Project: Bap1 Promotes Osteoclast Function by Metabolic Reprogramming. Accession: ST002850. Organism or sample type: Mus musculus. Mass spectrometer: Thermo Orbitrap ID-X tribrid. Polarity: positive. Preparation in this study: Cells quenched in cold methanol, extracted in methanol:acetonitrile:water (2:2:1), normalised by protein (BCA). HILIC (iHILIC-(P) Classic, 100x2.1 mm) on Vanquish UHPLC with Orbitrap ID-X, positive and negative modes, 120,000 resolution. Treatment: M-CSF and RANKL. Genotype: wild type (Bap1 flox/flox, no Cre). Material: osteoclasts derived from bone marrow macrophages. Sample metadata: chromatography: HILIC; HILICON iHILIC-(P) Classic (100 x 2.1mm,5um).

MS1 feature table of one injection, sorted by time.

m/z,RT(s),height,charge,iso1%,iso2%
194.085,418,4.3e4,-,-,-
346.041,418,4.0e4,-,-,-
392.112,418,3.7e4,-,-,-
214.091,418,3.6e4,-,-,-
652.080,418,3.2e4,-,-,-
201.123,418,2.8e4,-,-,-
310.835,418,2.2e4,-,-,-
686.987,418,1.9e4,-,-,-
376.219,418,1.7e4,-,-,-
127.087,418,1.6e4,-,-,-
599.278,418,1.6e4,-,-,-
332.193,418,1.5e4,-,-,-
247.153,418,1.5e4,-,-,-
220.004,418,1.2e4,-,-,-
206.154,418,1.1e4,-,-,-
487.262,418,6.4e3,-,-,-
194.102,420,6.3e4,-,-,-
684.683,420,4.2e4,3,120,-
426.246,420,3.6e4,-,-,-
213.627,420,2.7e4,-,-,-
84.081,420,2.6e4,-,-,-
360.199,420,2.3e4,-,-,-
200.139,420,2.1e4,-,-,-
130.086,420,2.0e4,-,-,-
566.778,420,1.7e4,-,-,-
312.178,420,1.5e4,-,-,-
156.593,420,1.4e4,-,-,-
219.098,420,1.3e4,-,-,-
137.096,420,1.2e4,-,-,-
338.342,420,1.1e4,-,-,-
662.318,422,4.5e4,2,75,-
284.172,422,3.6e4,-,-,-
129.102,422,2.8e4,-,-,-
147.113,422,2.2e4,-,-,-
523.756,422,1.8e4,-,-,-
111.067,422,1.8e4,-,-,-
240.132,422,1.7e4,-,-,-
319.161,422,1.6e4,-,-,-
461.247,422,1.4e4,-,-,-
491.257,422,1.3e4,-,-,-
335.193,422,1.1e4,-,-,-
727.377,422,1.0e4,2,121,-
605.289,424,1.3e5,1,23,-
333.188,424,7.6e4,-,-,-
544.322,424,7.4e4,2,42,-
486.783,424,5.4e4,-,-,-
433.240,424,5.2e4,-,-,-
447.259,424,4.6e4,3,75,-
290.146,424,3.1e4,-,-,-
387.532,424,2.8e4,3,70,-
429.238,424,1.6e4,-,-,-
324.679,424,1.5e4,-,-,-
102.129,424,1.2e4,-,-,-
362.156,424,1.2e4,-,-,-
643.311,424,9.9e3,-,-,-
70.065,424,9.2e3,-,-,-
144.066,424,9.1e3,-,-,-
165.102,424,4.9e3,-,-,-
530.299,426,1.9e5,2,50,-
392.214,426,8.3e4,-,-,-
244.166,426,7.6e4,-,-,-
409.895,426,5.1e4,3,58,-
748.298,426,4.7e4,1,34,-
272.172,426,4.4e4,-,-,-
552.283,426,3.3e4,2,75,-
477.242,426,3.2e4,-,-,-
191.066,426,3.0e4,-,-,-
262.140,426,2.8e4,-,-,-
368.525,426,2.1e4,-,-,-
560.274,426,1.6e4,-,-,-
368.708,426,1.2e4,-,-,-
487.284,426,1.1e4,-,-,-
372.224,426,9.7e3,-,-,-
192.088,426,8.5e3,-,-,-
213.095,426,6.8e3,-,-,-
183.102,426,5.4e3,-,-,-
289.162,428,1.1e5,1,12,-
463.588,428,7.8e4,3,81,-
104.071,428,7.6e4,-,-,-
303.178,428,6.3e4,-,-,-
158.154,428,6.1e4,1,17,-
305.182,428,5.4e4,-,-,-
614.338,428,4.6e4,2,73,-
346.209,428,3.3e4,-,-,-
517.285,428,2.3e4,2,54,-
694.878,428,2.0e4,-,-,-
263.148,428,1.4e4,-,-,-
391.193,428,9.1e3,-,-,-
180.138,428,6.9e3,-,-,-
212.101,428,6.8e3,-,-,-
717.705,430,2.0e5,3,105,-
98.071,430,1.5e5,-,-,-
275.171,430,1.4e5,1,11,-
329.193,430,8.4e4,1,13,-
304.161,430,7.9e4,-,-,-
538.530,430,5.8e4,2,83,-
604.384,430,5.5e4,-,-,-
538.781,430,4.7e4,2,39,-
460.251,430,2.5e4,-,-,-
430.241,430,2.1e4,-,-,-
256.127,430,1.8e4,-,-,-
316.192,430,1.5e4,-,-,-
142.159,430,1.4e4,-,-,-
258.145,430,9.5e3,-,-,-
261.156,432,1.2e5,1,11,57
218.125,432,1.1e5,-,-,-
115.087,432,1.0e5,-,-,-
522.203,432,2.7e4,-,-,-
612.817,432,2.1e4,2,65,-
379.730,432,1.6e4,-,-,-
539.637,432,1.5e4,3,140,-
626.800,432,1.5e4,-,-,-
402.235,432,1.4e4,-,-,-
653.112,432,1.4e4,-,-,-
527.158,432,1.1e4,-,-,-
365.207,432,1.1e4,-,-,-
488.257,432,9.7e3,-,-,-
403.231,432,9.1e3,-,-,-
663.826,432,8.0e3,-,-,-
113.107,432,7.7e3,-,-,-
154.061,432,7.1e3,-,-,-
106.086,433,1.9e5,-,-,-
420.220,433,5.2e4,-,-,-
375.199,433,5.1e4,-,-,-
390.210,433,3.8e4,-,-,-
88.076,433,2.0e4,-,-,-
190.119,433,1.7e4,-,-,-
254.635,433,1.7e4,-,-,-
386.199,433,1.6e4,-,-,-
122.081,433,1.5e4,-,-,-
352.208,433,1.4e4,-,-,-
142.948,433,7.7e3,-,-,-
179.107,433,7.3e3,-,-,-
438.264,435,1.7e4,-,-,-
655.310,435,1.6e4,-,-,-
520.784,435,1.2e4,-,-,-
123.092,435,1.2e4,-,-,-
137.071,435,1.0e4,-,-,-
194.118,435,8.9e3,-,-,-
105.070,435,7.5e3,-,-,-
173.479,437,2.9e4,-,-,-
351.711,437,2.1e4,-,-,-
243.026,437,1.2e4,-,-,-
261.037,437,1.2e4,-,-,-
283.019,437,8.4e3,-,-,-
314.692,439,1.0e5,2,22,-
423.233,439,5.5e4,2,40,-
532.187,439,4.1e4,-,-,-
376.194,439,2.9e4,-,-,-
577.024,439,2.4e4,2,64,-
483.244,439,1.9e4,-,-,-
223.075,439,1.7e4,-,-,-
455.090,439,1.6e4,-,-,-
338.065,439,1.4e4,-,-,-
577.274,439,1.4e4,-,-,-
452.735,439,1.3e4,-,-,-
362.204,439,1.3e4,-,-,-
760.708,439,1.1e4,-,-,-
427.746,439,9.0e3,-,-,-
836.123,439,8.2e3,-,-,-
554.078,439,8.1e3,-,-,-
135.067,439,7.8e3,-,-,-
329.157,439,7.7e3,-,-,-
405.199,439,6.9e3,-,-,-
123.055,441,1.4e5,-,-,-
146.980,441,1.4e5,-,-,-
467.246,441,2.0e4,-,-,-
631.149,441,1.6e4,-,-,-
365.167,441,1.6e4,-,-,-
217.166,441,1.4e4,-,-,-
351.206,441,1.4e4,-,-,-
680.480,441,8.1e3,-,-,-
133.074,441,8.1e3,-,-,-
149.071,441,7.9e3,-,-,-
169.086,441,7.7e3,-,-,-
212.101,441,7.3e3,-,-,-
212.128,441,7.2e3,-,-,-
230.186,443,1.1e5,1,12,-
589.044,443,8.2e4,1,16,-
567.062,443,6.1e4,-,-,-
422.036,443,4.6e4,-,-,-
142.086,443,3.8e4,-,-,-
233.915,443,2.9e4,-,-,-
545.275,443,2.7e4,2,57,-
363.853,443,2.7e4,-,-,-
611.026,443,2.3e4,-,-,-
651.096,443,2.1e4,-,-,-
298.097,443,1.8e4,-,-,-
178.123,443,1.8e4,-,-,-
601.343,443,1.4e4,-,-,-
308.692,443,9.9e3,-,-,-
430.223,445,4.1e4,-,-,-
414.236,445,3.6e4,3,104,-
472.731,445,1.6e4,-,-,-
250.093,445,1.6e4,-,-,-
812.372,445,1.5e4,3,123,-
74.060,445,1.4e4,-,-,-
248.113,445,1.4e4,-,-,-
237.911,445,9.3e3,-,-,-
155.107,445,7.3e3,-,-,-
